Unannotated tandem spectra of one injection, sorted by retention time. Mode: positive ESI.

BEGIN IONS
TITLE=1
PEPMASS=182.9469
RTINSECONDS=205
155.082 66
155.090 100
167.007 54
END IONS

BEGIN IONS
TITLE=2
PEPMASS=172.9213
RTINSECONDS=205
149.996 3
154.967 5
158.004 100
158.966 20
159.004 3
END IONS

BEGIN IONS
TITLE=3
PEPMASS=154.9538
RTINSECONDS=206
153.961 8
153.998 39
154.131 11
154.159 4
154.985 50
154.991 100
155.083 16
155.102 9
155.127 10
155.136 5
END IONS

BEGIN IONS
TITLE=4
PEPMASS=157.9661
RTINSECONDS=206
156.971 1
157.006 2
157.037 2
157.084 4
157.091 2
157.108 2
158.002 44
158.066 2
158.096 100
158.120 2
END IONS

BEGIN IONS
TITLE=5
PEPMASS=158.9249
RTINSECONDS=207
155.056 32
157.096 100
END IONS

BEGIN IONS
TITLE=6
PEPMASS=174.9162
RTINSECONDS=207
154.059 3
155.084 3
155.976 4
157.078 4
158.000 100
158.009 18
158.961 13
159.002 5
159.973 4
END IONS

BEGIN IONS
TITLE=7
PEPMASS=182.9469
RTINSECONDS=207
153.958 100
154.116 56
155.087 76
163.947 89
167.101 91
169.834 73
176.080 60
181.104 69
END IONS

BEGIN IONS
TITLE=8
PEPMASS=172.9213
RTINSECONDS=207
155.971 6
158.003 100
END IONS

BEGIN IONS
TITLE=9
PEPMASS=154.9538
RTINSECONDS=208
153.073 100
154.954 91
END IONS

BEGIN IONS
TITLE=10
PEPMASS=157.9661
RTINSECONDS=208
157.001 1
157.011 2
157.058 1
157.082 4
157.100 4
158.002 56
158.096 100
158.119 2
158.145 1
158.153 2
END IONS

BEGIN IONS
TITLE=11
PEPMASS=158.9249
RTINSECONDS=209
156.081 49
157.098 100
END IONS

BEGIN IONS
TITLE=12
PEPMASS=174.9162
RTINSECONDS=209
155.961 4
158.001 100
158.963 10
159.002 3
END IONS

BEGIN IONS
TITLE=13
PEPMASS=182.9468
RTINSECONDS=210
154.081 65
155.091 100
155.961 88
162.960 73
165.914 63
167.995 57
END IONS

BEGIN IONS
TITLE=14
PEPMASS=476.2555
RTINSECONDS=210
175.097 17
177.111 100
195.121 9
221.141 13
265.166 10
339.211 17
349.659 15
415.250 10
459.281 74
460.282 12
END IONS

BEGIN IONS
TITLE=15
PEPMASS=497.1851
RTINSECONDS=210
249.829 15
253.133 13
278.098 15
333.132 17
333.149 100
333.172 14
335.151 13
354.968 13
366.177 15
377.293 12
END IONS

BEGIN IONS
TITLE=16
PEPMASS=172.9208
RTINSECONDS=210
150.985 6
154.966 17
155.084 6
157.999 95
158.005 100
158.092 6
158.963 16
159.008 9
159.079 6
165.961 6
END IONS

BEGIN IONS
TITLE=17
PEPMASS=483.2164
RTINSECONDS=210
186.969 100
187.965 31
297.733 50
313.274 37
316.929 46
317.118 26
336.175 27
439.047 30
476.926 30
END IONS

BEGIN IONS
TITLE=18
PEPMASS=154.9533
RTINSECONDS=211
153.991 3
154.001 19
154.084 3
154.128 2
154.159 2
154.990 100
155.078 6
155.094 3
155.120 4
155.127 12
END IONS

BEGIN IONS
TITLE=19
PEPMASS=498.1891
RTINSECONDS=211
204.019 26
333.141 28
334.154 100
335.254 28
370.755 36
380.806 41
404.784 28
407.102 32
411.759 54
479.511 41
END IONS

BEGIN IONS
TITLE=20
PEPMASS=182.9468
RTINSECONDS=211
153.183 32
155.089 100
159.081 40
159.967 61
160.968 39
162.986 39
165.074 50
165.100 37
167.013 49
END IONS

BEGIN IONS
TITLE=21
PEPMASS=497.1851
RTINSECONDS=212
186.974 19
204.027 28
261.224 29
291.011 39
333.153 100
336.260 21
393.891 33
438.259 17
442.821 19
443.194 17
END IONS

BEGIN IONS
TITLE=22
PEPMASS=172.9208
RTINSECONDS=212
152.974 4
155.089 6
158.001 100
158.957 8
END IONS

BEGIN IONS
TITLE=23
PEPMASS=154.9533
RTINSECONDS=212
152.164 100
152.969 87
154.956 87
END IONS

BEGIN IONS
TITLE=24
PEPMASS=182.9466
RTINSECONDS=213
167.013 85
181.103 100
END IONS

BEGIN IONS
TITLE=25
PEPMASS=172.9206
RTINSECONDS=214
154.971 5
156.967 9
158.002 100
158.962 5
END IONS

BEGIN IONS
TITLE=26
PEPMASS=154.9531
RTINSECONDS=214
153.954 3
153.998 11
154.065 9
154.136 3
154.156 4
154.990 100
155.088 6
155.107 5
155.125 9
155.134 4
END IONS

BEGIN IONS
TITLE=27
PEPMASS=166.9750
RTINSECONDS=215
149.985 6
151.040 13
151.066 6
151.983 15
152.040 6
153.983 6
155.974 100
END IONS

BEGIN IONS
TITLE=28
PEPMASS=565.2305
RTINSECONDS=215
177.112 57
272.125 71
327.198 60
344.937 60
363.109 50
425.762 62
430.861 60
440.021 50
505.135 50
558.122 100
END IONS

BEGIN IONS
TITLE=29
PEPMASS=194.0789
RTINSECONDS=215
151.980 18
152.964 16
153.944 14
153.979 10
154.966 63
154.988 89
155.966 40
155.975 100
156.918 9
179.988 18
END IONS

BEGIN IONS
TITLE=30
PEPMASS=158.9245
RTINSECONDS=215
158.003 38
158.095 100
158.117 3
158.155 10
158.960 8
158.971 6
159.006 6
159.092 4
159.100 16
159.115 10
END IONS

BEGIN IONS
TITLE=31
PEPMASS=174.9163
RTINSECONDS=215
158.002 100
158.962 17
159.002 14
159.012 5
161.102 9
END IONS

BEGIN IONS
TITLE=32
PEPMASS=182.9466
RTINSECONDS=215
155.085 100
165.047 31
166.984 84
179.995 29
END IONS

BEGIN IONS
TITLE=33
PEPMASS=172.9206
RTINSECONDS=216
158.004 100
158.963 5
159.007 3
161.181 4
END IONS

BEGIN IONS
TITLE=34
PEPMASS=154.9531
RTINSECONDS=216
153.995 9
154.033 5
154.062 4
154.967 12
154.990 100
155.086 4
155.107 21
155.126 5
155.137 12
155.151 5
END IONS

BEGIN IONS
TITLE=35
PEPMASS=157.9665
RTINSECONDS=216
154.945 100
END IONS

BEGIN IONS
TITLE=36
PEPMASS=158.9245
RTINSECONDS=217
152.993 100
END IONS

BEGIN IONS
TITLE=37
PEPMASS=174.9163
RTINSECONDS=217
155.974 4
158.003 100
158.963 10
END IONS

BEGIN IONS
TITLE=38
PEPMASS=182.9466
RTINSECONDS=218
151.046 96
155.084 81
166.007 78
168.178 59
178.987 100
END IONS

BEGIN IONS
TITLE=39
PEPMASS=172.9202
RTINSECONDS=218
154.973 5
156.968 3
158.002 100
158.959 5
159.109 6
END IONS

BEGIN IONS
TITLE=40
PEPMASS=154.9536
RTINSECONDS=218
153.961 10
153.997 28
154.063 11
154.078 12
154.119 11
154.989 100
154.995 43
155.111 9
155.127 10
155.132 6
END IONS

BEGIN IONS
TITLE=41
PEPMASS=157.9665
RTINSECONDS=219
155.084 100
END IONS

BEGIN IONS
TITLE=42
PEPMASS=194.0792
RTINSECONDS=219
151.971 10
151.982 29
152.962 32
152.979 17
154.960 28
154.970 44
154.990 100
155.975 74
156.963 13
179.985 9
END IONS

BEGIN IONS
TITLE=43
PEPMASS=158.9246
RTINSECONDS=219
150.979 75
157.087 88
157.099 100
END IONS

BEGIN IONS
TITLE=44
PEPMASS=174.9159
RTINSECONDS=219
155.087 6
158.001 100
158.093 3
158.955 7
158.965 12
159.013 5
159.026 3
163.045 4
168.111 4
END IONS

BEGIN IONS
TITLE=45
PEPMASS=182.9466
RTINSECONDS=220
151.081 75
153.085 100
154.048 66
154.107 82
157.131 82
164.115 91
167.016 95
179.119 70
179.980 89
END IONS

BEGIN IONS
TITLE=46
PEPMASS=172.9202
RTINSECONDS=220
155.971 7
158.003 100
158.958 20
159.002 7
159.013 4
160.071 3
END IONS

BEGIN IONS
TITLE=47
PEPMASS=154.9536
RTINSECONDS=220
153.999 31
154.063 20
154.073 7
154.091 6
154.163 6
154.991 100
155.090 13
155.124 6
155.153 9
155.166 6
END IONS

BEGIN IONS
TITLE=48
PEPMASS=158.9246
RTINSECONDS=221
153.089 100
END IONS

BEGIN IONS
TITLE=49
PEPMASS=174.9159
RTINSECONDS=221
158.004 100
158.924 3
158.960 9
159.006 5
END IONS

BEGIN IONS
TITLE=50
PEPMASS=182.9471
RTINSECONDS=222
153.088 18
155.077 18
155.084 53
157.076 24
163.102 20
164.114 100
164.979 17
167.017 19
176.149 22
178.992 37
END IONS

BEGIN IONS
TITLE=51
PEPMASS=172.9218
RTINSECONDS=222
154.096 4
154.973 8
154.989 9
158.003 100
158.985 3
END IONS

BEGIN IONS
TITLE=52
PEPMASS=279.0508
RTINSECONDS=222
193.931 58
195.917 49
197.063 48
200.001 100
201.044 55
213.892 20
238.977 40
239.019 24
241.010 20
241.885 22
END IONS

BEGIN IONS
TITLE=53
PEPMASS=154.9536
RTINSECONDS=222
153.964 4
153.981 4
153.995 10
154.085 7
154.155 6
154.970 10
154.990 100
155.105 14
155.117 9
155.132 9
END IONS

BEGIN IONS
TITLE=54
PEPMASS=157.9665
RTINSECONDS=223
150.989 100
END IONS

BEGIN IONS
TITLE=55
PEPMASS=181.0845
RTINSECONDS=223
159.110 21
161.080 21
163.111 100
165.051 22
166.854 15
167.012 25
176.054 19
END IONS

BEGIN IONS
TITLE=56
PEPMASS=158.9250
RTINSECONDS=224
158.000 32
158.008 17
158.073 3
158.096 100
158.965 5
158.976 3
159.025 3
159.102 21
159.114 6
159.121 3
END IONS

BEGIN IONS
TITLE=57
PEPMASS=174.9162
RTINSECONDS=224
155.979 7
157.108 3
158.003 100
158.961 12
159.076 4
END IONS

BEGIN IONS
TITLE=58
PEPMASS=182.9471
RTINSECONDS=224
151.971 64
162.090 47
164.114 47
167.009 57
168.873 100
174.149 49
178.993 62
180.804 53
END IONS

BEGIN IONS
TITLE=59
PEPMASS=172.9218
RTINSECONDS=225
155.103 5
158.002 100
159.011 3
END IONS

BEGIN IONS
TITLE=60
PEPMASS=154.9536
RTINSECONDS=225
154.002 17
154.162 7
154.890 7
154.966 12
154.989 100
155.089 12
155.104 4
155.123 10
155.128 4
155.160 4
END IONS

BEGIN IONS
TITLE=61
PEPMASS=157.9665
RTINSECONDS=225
156.079 100
END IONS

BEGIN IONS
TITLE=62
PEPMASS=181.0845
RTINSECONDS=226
157.101 22
159.919 22
165.039 22
181.087 100
END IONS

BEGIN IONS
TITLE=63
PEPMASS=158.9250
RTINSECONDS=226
152.010 100
157.087 58
END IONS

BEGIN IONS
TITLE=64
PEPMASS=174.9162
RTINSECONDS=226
155.975 8
158.002 100
158.958 4
159.005 8
159.109 3
160.004 5
END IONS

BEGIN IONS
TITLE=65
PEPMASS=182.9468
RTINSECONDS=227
153.016 100
155.082 67
165.030 83
165.925 86
167.015 74
168.092 69
END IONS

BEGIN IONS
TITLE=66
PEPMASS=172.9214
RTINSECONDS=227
154.034 11
154.053 6
155.063 7
155.088 8
155.984 6
157.994 17
158.005 100
158.965 6
159.100 9
170.910 6
END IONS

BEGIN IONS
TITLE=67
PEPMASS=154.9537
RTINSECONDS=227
153.992 19
154.003 5
154.064 5
154.087 5
154.169 8
154.969 8
154.991 100
155.081 10
155.093 6
155.117 5
END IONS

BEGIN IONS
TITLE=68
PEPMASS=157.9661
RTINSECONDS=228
157.043 2
157.084 7
157.102 5
157.112 4
158.001 56
158.096 100
158.155 3
END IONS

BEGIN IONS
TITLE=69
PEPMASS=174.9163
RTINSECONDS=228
158.001 100
158.009 43
158.063 3
158.956 6
158.968 5
END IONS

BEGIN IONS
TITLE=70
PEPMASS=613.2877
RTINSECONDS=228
196.864 67
288.182 87
315.271 94
373.047 78
389.318 87
400.863 100
461.363 83
474.291 70
492.766 89
513.941 63
END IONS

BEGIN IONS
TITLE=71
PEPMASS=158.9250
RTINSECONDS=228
157.086 100
END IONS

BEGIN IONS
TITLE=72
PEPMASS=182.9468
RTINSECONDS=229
159.051 40
165.057 43
166.797 100
175.817 36
END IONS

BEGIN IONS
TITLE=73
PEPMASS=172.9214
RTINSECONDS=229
155.046 8
157.101 4
157.110 5
157.999 100
158.008 52
158.965 7
159.032 4
163.157 5
END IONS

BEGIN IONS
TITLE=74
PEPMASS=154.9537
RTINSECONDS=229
153.959 3
153.994 11
154.010 3
154.061 5
154.985 37
154.993 100
155.068 3
155.075 3
155.089 17
155.120 5
END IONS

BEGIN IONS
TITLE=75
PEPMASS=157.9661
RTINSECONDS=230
156.988 5
157.055 1
157.063 2
157.080 3
157.099 6
157.177 2
158.002 45
158.096 100
158.146 2
158.154 2
END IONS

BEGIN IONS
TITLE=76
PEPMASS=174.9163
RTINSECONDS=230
155.042 3
156.974 4
158.003 100
158.053 3
158.958 12
159.001 5
160.055 3
END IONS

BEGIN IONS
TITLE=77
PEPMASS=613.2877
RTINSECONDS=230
234.236 100
279.221 91
299.047 93
311.267 52
333.242 70
335.268 100
338.281 61
449.241 70
470.660 52
590.865 57
END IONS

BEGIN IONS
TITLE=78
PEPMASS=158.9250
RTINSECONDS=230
152.070 100
END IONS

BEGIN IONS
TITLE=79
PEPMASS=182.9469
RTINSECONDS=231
155.087 100
158.968 42
165.034 62
165.055 52
167.004 84
END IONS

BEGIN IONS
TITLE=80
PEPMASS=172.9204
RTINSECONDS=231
157.964 4
158.002 100
158.959 5
158.968 5
END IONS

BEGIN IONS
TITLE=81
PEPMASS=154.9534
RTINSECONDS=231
153.955 6
153.999 18
154.018 7
154.030 4
154.083 4
154.138 4
154.987 100
155.087 15
155.126 6
155.153 7
END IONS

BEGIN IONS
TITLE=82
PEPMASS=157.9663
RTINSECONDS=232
157.004 1
157.087 1
157.101 3
157.109 1
157.161 1
158.003 48
158.037 3
158.096 100
158.147 1
158.157 3
END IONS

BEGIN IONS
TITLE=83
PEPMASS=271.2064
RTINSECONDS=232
188.969 8
189.971 100
190.947 7
190.971 11
191.944 7
191.970 22
211.055 8
214.155 8
229.112 9
231.021 13
END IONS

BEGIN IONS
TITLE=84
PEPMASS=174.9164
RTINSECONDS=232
158.002 100
158.959 5
158.965 18
159.006 17
159.120 6
159.992 6
171.194 3
END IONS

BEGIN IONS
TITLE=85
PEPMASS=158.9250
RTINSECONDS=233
158.003 66
158.068 2
158.096 100
158.152 3
158.160 3
158.172 3
159.005 2
159.092 13
159.103 10
159.115 3
END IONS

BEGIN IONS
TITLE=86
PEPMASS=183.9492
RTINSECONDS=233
155.088 100
167.011 51
178.124 62
183.952 46
END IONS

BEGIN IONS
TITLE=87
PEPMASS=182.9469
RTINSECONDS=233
151.081 65
153.011 98
155.082 69
163.057 100
END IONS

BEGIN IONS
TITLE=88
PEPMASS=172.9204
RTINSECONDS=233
153.968 3
153.994 6
154.991 4
156.024 3
158.003 100
158.044 4
159.014 11
END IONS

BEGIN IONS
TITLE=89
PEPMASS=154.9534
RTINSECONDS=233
153.963 13
153.989 10
153.998 18
154.045 6
154.083 16
154.989 100
155.066 6
155.083 8
155.128 8
155.154 10
END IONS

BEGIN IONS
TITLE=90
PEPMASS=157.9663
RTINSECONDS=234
157.003 2
157.047 1
157.055 5
157.091 4
158.002 59
158.052 1
158.095 100
158.141 2
158.156 7
158.169 2
END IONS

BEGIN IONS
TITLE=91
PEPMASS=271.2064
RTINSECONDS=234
171.059 7
186.195 12
186.919 8
189.971 100
191.970 30
215.872 7
217.111 8
229.069 10
229.881 7
231.005 13
END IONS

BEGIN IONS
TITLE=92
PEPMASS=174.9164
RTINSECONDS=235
153.096 8
156.970 4
158.002 100
158.039 5
158.962 12
161.056 5
END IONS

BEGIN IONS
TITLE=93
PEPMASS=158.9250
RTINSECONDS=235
158.003 61
158.058 2
158.095 100
158.156 4
158.958 13
158.965 11
159.004 3
159.049 1
159.099 18
159.113 7
END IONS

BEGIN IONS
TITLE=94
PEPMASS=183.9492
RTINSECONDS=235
153.034 57
158.043 92
160.896 68
161.125 100
167.052 72
178.897 70
179.997 79
END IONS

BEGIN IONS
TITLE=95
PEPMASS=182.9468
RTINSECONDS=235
161.074 100
166.063 39
167.003 43
174.058 42
175.163 42
END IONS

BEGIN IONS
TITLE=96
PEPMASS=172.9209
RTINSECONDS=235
153.052 5
155.966 5
156.105 3
157.099 4
157.973 7
158.001 100
158.008 28
158.098 9
END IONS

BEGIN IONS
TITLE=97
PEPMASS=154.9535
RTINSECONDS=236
153.995 5
154.067 3
154.085 4
154.122 3
154.155 5
154.969 8
154.990 100
155.055 3
155.092 8
155.158 8
END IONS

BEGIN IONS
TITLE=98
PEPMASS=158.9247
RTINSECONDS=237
156.035 85
157.090 100
END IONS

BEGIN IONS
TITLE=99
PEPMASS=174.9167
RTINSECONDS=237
155.054 6
155.978 6
157.106 5
158.001 100
158.013 13
158.958 13
159.011 5
160.984 3
END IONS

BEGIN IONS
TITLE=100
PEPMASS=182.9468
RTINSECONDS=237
155.113 100
END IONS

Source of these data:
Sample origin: Zostera marina
Sample: extract: whole leaf, methanol ASE; method: UPLC-QTOF DDA MS/MS, 1 uL injection; material: leaf
Study: Zostera 171106 CDWpeak 150-1200mz
